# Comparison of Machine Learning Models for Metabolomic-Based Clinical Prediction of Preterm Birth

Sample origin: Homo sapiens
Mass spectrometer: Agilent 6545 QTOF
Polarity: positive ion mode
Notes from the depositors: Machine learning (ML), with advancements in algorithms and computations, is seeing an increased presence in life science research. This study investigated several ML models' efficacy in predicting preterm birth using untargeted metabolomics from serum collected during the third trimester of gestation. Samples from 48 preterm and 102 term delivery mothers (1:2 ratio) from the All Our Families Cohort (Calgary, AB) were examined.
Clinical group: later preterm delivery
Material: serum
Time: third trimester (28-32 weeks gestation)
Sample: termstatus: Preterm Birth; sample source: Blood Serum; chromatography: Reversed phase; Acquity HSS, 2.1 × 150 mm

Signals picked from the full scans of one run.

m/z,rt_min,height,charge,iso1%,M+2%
126.053,1.27,1.4e3,-,-,-
299.195,1.27,1.3e3,1,29,-
114.055,1.27,1.3e3,-,-,-
212.089,1.27,1.3e3,-,-,-
206.138,1.27,1.3e3,-,-,-
248.112,1.27,1.3e3,-,-,-
297.179,1.27,1.3e3,-,-,-
228.122,1.27,1.2e3,-,-,-
246.132,1.27,1.2e3,-,-,-
208.068,1.27,1.2e3,-,-,-
172.132,1.27,1.2e3,-,-,-
219.017,1.27,1.2e3,-,-,-
190.052,1.27,1.2e3,-,-,-
216.121,1.27,1.1e3,-,-,-
227.102,1.27,1.1e3,-,-,-
308.132,1.27,1.1e3,-,-,-
126.065,1.27,1.0e3,-,-,-
200.125,1.27,9.8e2,-,-,-
190.143,1.27,9.4e2,-,-,-
450.195,1.27,8.9e2,-,-,-
214.142,1.27,8.9e2,-,-,-
206.102,1.27,8.4e2,-,-,-
201.123,1.27,7.9e2,-,-,-
171.112,1.27,7.8e2,-,-,-
125.072,1.27,7.7e2,-,-,-
405.025,1.27,7.7e2,-,-,-
250.127,1.27,7.1e2,-,-,-
326.122,1.27,6.9e2,-,-,-
222.132,1.27,6.6e2,-,-,-
56.049,1.27,6.3e2,-,-,-
247.131,1.27,6.3e2,-,-,-
243.136,1.27,6.3e2,-,-,-
245.154,1.27,5.9e2,-,-,-
319.096,1.27,5.7e2,-,-,-
166.085,1.27,4.5e3,1,18,-
276.216,1.27,3.5e3,1,16,-
124.085,1.27,3.2e3,-,-,-
174.122,1.27,2.9e3,-,-,-
89.070,1.27,2.7e3,-,-,-
188.092,1.27,2.2e3,-,-,-
209.054,1.27,1.8e3,-,-,-
200.101,1.27,1.7e3,-,-,-
198.112,1.27,1.6e3,-,-,-
241.154,1.27,1.5e3,1,23,-
214.108,1.27,1.3e3,-,-,-
233.099,1.27,1.2e3,-,-,-
160.106,1.27,1.2e3,-,-,-
305.119,1.27,1.2e3,-,-,-
170.091,1.27,1.0e3,-,-,-
171.148,1.27,1.0e3,-,-,-
230.110,1.27,1.0e3,-,-,-
226.106,1.27,9.4e2,-,-,-
263.109,1.27,8.8e2,-,-,-
281.184,1.27,8.7e2,-,-,-
155.081,1.27,8.6e2,-,-,-
196.096,1.27,8.3e2,-,-,-
124.508,1.27,8.2e2,-,-,-
254.100,1.27,7.9e2,-,-,-
226.068,1.27,7.7e2,-,-,-
162.076,1.27,6.7e2,-,-,-
102.091,1.27,6.6e2,-,-,-
223.107,1.27,6.3e2,-,-,-
153.064,1.28,1.5e3,-,-,-
209.089,1.28,1.1e3,-,-,-
217.097,1.28,1.1e3,-,-,-
162.017,1.28,1.0e3,-,-,-
316.135,1.28,9.6e2,-,-,-
337.145,1.28,9.6e2,-,-,-
230.138,1.28,7.1e2,-,-,-
323.027,1.28,6.9e2,-,-,-
157.097,1.28,6.6e2,-,-,-
276.143,1.29,3.0e3,-,-,-
261.093,1.29,1.7e3,-,-,-
172.040,1.29,1.3e3,-,-,-
267.169,1.29,9.5e2,-,-,-
139.074,1.29,8.1e2,-,-,-
205.031,1.29,7.4e2,-,-,-
185.041,1.29,6.8e2,-,-,-
130.526,1.29,6.8e2,-,-,-
176.549,1.29,5.7e2,-,-,-
174.991,1.29,2.5e3,-,-,-
184.057,1.29,1.3e3,-,-,-
111.053,1.29,1.1e3,-,-,-
240.999,1.29,6.2e2,-,-,-
110.975,1.30,1.1e3,-,-,-
295.065,1.30,9.5e2,-,-,-
226.045,1.30,7.6e2,-,-,-
174.013,1.30,6.8e2,-,-,-
185.984,1.30,5.8e2,-,-,-
175.107,1.30,3.4e3,-,-,-
201.073,1.30,1.5e3,-,-,-
126.025,1.30,6.1e2,-,-,-
244.993,1.31,3.0e3,-,-,-
245.099,1.31,2.1e3,-,-,-
193.974,1.31,1.3e3,-,-,-
205.029,1.31,6.1e2,-,-,-
234.999,1.31,1.1e3,-,-,-
160.031,1.31,5.7e2,-,-,-
235.997,1.32,8.0e2,-,-,-
357.007,1.32,7.5e2,-,-,-
